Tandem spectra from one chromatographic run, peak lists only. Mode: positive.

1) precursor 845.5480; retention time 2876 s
(208.0311, 90),(425.2740, 100),(443.3894, 76),(461.2080, 73),(464.2339, 90),(488.1133, 67),(548.1094, 131),(586.3176, 129),(638.4707, 326),(660.6620, 999),(704.6483, 164),(722.6802, 75),(747.9011, 75),(757.7026, 172),(758.7129, 412),(802.5211, 160),(813.4912, 138),(827.5126, 149)

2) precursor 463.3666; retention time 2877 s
(141.1870, 339),(142.1085, 136),(155.0839, 205),(156.1659, 82),(289.2346, 122),(290.1909, 185),(291.2308, 152),(295.0703, 272),(304.1368, 185),(305.2705, 127),(308.3096, 88),(333.2173, 88),(351.1476, 188),(380.3773, 167),(391.3401, 258),(403.4485, 216),(445.3943, 999),(446.2836, 578)

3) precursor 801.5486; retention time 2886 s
(179.8483, 91),(184.0053, 66),(191.9100, 60),(451.1975, 112),(494.3545, 79),(501.3548, 92),(510.5334, 117),(619.5494, 95),(671.1243, 74),(689.4640, 81),(713.8387, 92),(730.6475, 120),(742.4620, 75),(758.4204, 999),(759.2747, 63),(783.6272, 152),(792.7252, 110),(793.7887, 82)

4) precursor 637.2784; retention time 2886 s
(95.0854, 17),(97.1010, 7),(99.0261, 39),(109.1010, 11),(123.1164, 7),(147.1164, 23),(189.1633, 8),(197.0025, 9),(260.9739, 8),(311.0860, 10),(324.3257, 7),(369.1636, 14),(371.0459, 432),(393.0652, 14),(449.1302, 190),(525.1767, 10),(581.2394, 25),(637.2864, 999)

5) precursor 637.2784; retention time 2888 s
(171.2069, 27),(193.0438, 16),(211.1316, 17),(213.0964, 14),(249.2523, 24),(311.2527, 32),(313.1309, 28),(327.2955, 126),(367.2300, 28),(370.9366, 999),(371.9709, 29),(449.2076, 169),(450.3055, 109),(525.2547, 26),(525.9871, 20),(563.4518, 14),(581.2084, 582),(582.2917, 21)

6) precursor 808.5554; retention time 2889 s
(185.0652, 87),(207.9552, 101),(370.1522, 64),(421.1501, 374),(462.3210, 65),(478.3110, 81),(482.3349, 999),(522.3663, 68),(552.2148, 115),(553.3615, 104),(589.6162, 130),(623.6030, 85),(663.5575, 110),(684.8489, 59),(719.1786, 85),(721.7384, 92),(765.5049, 191),(798.9749, 131)

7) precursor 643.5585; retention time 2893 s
(107.8793, 799),(143.1488, 800),(354.4264, 999),(425.2062, 807),(561.7881, 893)

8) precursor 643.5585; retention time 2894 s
(267.0193, 251),(360.0640, 999),(365.1303, 281),(471.0848, 364),(473.2899, 778),(481.3165, 282),(485.5859, 692),(535.6453, 206),(570.2134, 708),(581.4418, 572),(585.1902, 208),(587.3491, 547),(598.5538, 682),(608.6349, 607),(625.4418, 618),(626.4509, 652),(634.2867, 435)

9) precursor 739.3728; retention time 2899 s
(154.9459, 408),(195.0538, 224),(211.0272, 184),(253.8590, 260),(303.3220, 181),(401.2164, 519),(477.4161, 199),(546.1974, 225),(552.4580, 177),(603.6002, 999),(652.5453, 217),(676.6477, 313),(678.4014, 518),(679.6956, 524),(683.6079, 203),(701.4794, 246),(720.1384, 298),(721.6167, 354)

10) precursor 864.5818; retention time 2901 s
(183.9998, 522),(257.9741, 542),(281.2963, 178),(566.2695, 135),(607.4651, 999),(651.5239, 141),(676.5914, 135),(677.4950, 172),(681.4438, 229),(683.6105, 162),(719.2899, 178),(725.4500, 164),(750.0315, 237),(763.6327, 207),(767.9821, 150),(784.4500, 610),(806.6191, 419),(845.9227, 181)

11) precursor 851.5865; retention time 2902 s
(311.1400, 16),(324.2916, 293),(385.2365, 186),(496.3536, 64),(565.6541, 22),(566.3459, 279),(589.4763, 19),(607.5247, 999),(608.2547, 53),(642.6110, 16),(666.5688, 55),(710.5760, 20),(732.6991, 368),(750.5431, 16),(764.6654, 19),(772.7014, 100),(806.4811, 315),(833.6881, 44)

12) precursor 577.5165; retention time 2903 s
(121.0267, 10),(123.0773, 17),(135.0539, 19),(137.1029, 14),(149.1817, 21),(151.1469, 21),(163.1089, 11),(165.1388, 15),(221.1496, 10),(239.2068, 149),(247.2185, 69),(265.1953, 311),(303.3381, 15),(321.2162, 138),(503.5293, 80),(521.5961, 17),(559.5515, 25),(577.5089, 999)

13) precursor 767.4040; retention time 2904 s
(341.2491, 68),(375.3523, 111),(376.4117, 208),(431.2101, 63),(436.2857, 175),(513.6799, 66),(595.2911, 253),(625.6483, 231),(626.5743, 999),(647.4814, 127),(668.6740, 102),(678.7009, 118),(687.5688, 187),(748.6746, 154)

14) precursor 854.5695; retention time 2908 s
(183.9848, 999),(437.5285, 57),(566.3684, 61),(608.6726, 56),(610.6921, 65),(661.4993, 55),(669.9067, 92),(671.4690, 174),(733.5859, 53),(734.6266, 267),(756.6505, 59),(767.5525, 728),(774.6979, 116),(791.8027, 51),(794.8035, 183),(795.5471, 592),(836.6942, 200),(837.4720, 64)

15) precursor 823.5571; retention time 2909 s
(195.0914, 571),(329.3334, 298),(389.3757, 185),(449.1928, 478),(457.4202, 273),(543.5818, 654),(571.3335, 166),(600.5094, 405),(605.3074, 343),(625.5105, 469),(638.7110, 456),(651.6073, 276),(691.4862, 999),(725.5060, 154),(743.5565, 276),(764.4924, 312),(768.2125, 557),(805.6924, 484)

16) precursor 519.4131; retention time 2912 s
(111.1174, 435),(152.9244, 467),(170.9924, 520),(225.9289, 436),(231.7559, 465),(236.2292, 463),(252.2682, 999),(288.8135, 566),(292.7943, 497),(420.6930, 500),(460.9292, 453)

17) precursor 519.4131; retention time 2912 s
(253.2241, 100),(255.1769, 129),(292.2980, 107),(305.2802, 102),(333.3229, 114),(336.9845, 93),(345.3202, 129),(350.3665, 107),(405.3698, 162),(437.3493, 108),(447.2080, 162),(459.4134, 101),(473.4957, 95),(474.3218, 295),(491.5896, 116),(501.5138, 999),(502.8685, 185),(510.2807, 143)

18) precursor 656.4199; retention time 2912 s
(443.1760, 50),(499.2381, 999),(555.3013, 723),(611.3638, 176)

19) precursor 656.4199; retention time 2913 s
(145.1231, 18),(169.0321, 16),(173.0956, 20),(185.0401, 15),(213.2124, 10),(298.7790, 45),(341.3540, 20),(366.3457, 20),(371.3544, 12),(388.0848, 33),(484.5640, 11),(558.3923, 23),(561.2693, 14),(599.8763, 21),(611.4794, 999),(612.4005, 26),(638.5571, 11),(639.5722, 12)

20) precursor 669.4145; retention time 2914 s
(95.0852, 68),(138.9183, 51),(146.1364, 50),(149.8631, 46),(377.2464, 43),(443.1702, 82),(468.2496, 47),(499.2379, 999),(500.2423, 190),(550.6859, 46),(555.3011, 704),(556.3040, 241),(577.2351, 49),(611.3583, 162),(612.3661, 62),(616.7195, 42),(624.3176, 55),(645.6160, 46)

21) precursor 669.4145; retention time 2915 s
(150.9302, 30),(237.1092, 32),(239.0747, 27),(373.1151, 27),(396.4076, 30),(459.4479, 33),(467.2508, 26),(507.1707, 41),(549.3679, 34),(552.4457, 27),(571.6001, 92),(606.6736, 263),(611.3818, 999),(613.5299, 97),(624.4645, 346),(633.6381, 45),(651.4535, 104),(652.3331, 131)

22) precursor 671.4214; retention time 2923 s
(147.1023, 17),(159.0868, 17),(173.1325, 28),(187.0682, 26),(195.1736, 18),(201.1246, 19),(203.2017, 68),(269.3214, 47),(385.2234, 999),(386.1102, 23),(400.2272, 17),(494.5891, 18),(573.6880, 17),(607.6453, 50),(608.5643, 81),(612.4264, 210),(613.4254, 79),(653.4064, 128)

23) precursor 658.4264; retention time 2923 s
(444.1799, 33),(445.1816, 38),(499.2394, 97),(500.2422, 641),(501.2451, 999),(555.3025, 25),(556.3049, 304),(557.3076, 915),(612.3670, 24),(613.3699, 261)

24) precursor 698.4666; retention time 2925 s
(432.3700, 50),(437.4721, 37),(442.3110, 60),(465.3361, 53),(469.3107, 113),(471.3791, 41),(493.4095, 37),(509.6155, 36),(575.1119, 49),(588.7829, 37),(600.4680, 177),(611.3772, 999),(612.3049, 50),(617.7471, 36),(635.7831, 52),(653.5460, 64),(680.5475, 153),(681.6342, 91)

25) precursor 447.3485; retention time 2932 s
(85.1119, 94),(132.9974, 19),(141.1339, 571),(148.9994, 15),(165.0710, 11),(177.0971, 33),(209.1201, 10),(289.1432, 999),(307.2255, 353),(331.1315, 18),(374.2668, 27),(385.3139, 24),(387.3955, 16),(389.3189, 23),(429.3577, 134),(430.3356, 24),(431.0754, 44)

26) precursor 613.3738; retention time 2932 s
(443.1766, 18),(444.1799, 84),(445.1827, 111),(499.2383, 55),(500.2426, 470),(501.2451, 999),(556.3053, 57),(557.3079, 268),(613.3701, 23)

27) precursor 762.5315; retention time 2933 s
(184.1194, 174),(185.1550, 44),(186.1391, 22),(353.3059, 42),(385.3510, 33),(497.2243, 54),(577.5897, 999),(582.8185, 57),(584.6764, 14),(621.6151, 429),(623.0332, 45),(646.3710, 54),(664.6431, 64),(676.1110, 57),(716.7550, 42),(719.6260, 36),(744.6422, 98)

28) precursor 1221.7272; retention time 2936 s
(443.2135, 35),(499.2591, 224),(555.3218, 334),(611.3622, 999),(612.0384, 12),(1109.9818, 10),(1161.9203, 21),(1163.5226, 17),(1204.0889, 14)

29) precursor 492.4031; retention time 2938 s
(125.0150, 78),(126.0177, 49),(127.0119, 994),(149.0231, 338),(165.0269, 65),(166.0692, 48),(179.0612, 75),(180.0656, 64),(181.0585, 813),(191.1250, 42),(209.0535, 413),(222.0847, 345),(260.2004, 45),(264.2686, 40),(282.2787, 103),(284.2939, 999),(285.2968, 82),(474.3314, 264)

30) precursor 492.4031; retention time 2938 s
(175.0295, 16),(181.1095, 26),(207.1570, 27),(209.0764, 140),(222.1651, 495),(228.1406, 24),(282.2577, 441),(283.3153, 84),(284.3343, 999),(285.2612, 205),(286.3067, 14),(401.4482, 26),(408.2227, 24),(411.2315, 56),(447.4223, 320),(474.2803, 742),(475.2193, 165),(492.4023, 371)

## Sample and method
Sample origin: Mus musculus
Instrument: LTQ Orbitrap Velos
Treatment: wild-type West Nile virus
Strain: C57BL/6J
Method: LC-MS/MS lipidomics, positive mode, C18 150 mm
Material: brain cortex
Extract: MPLEx chloroform/methanol, lipid phase
Time: 1 days
Data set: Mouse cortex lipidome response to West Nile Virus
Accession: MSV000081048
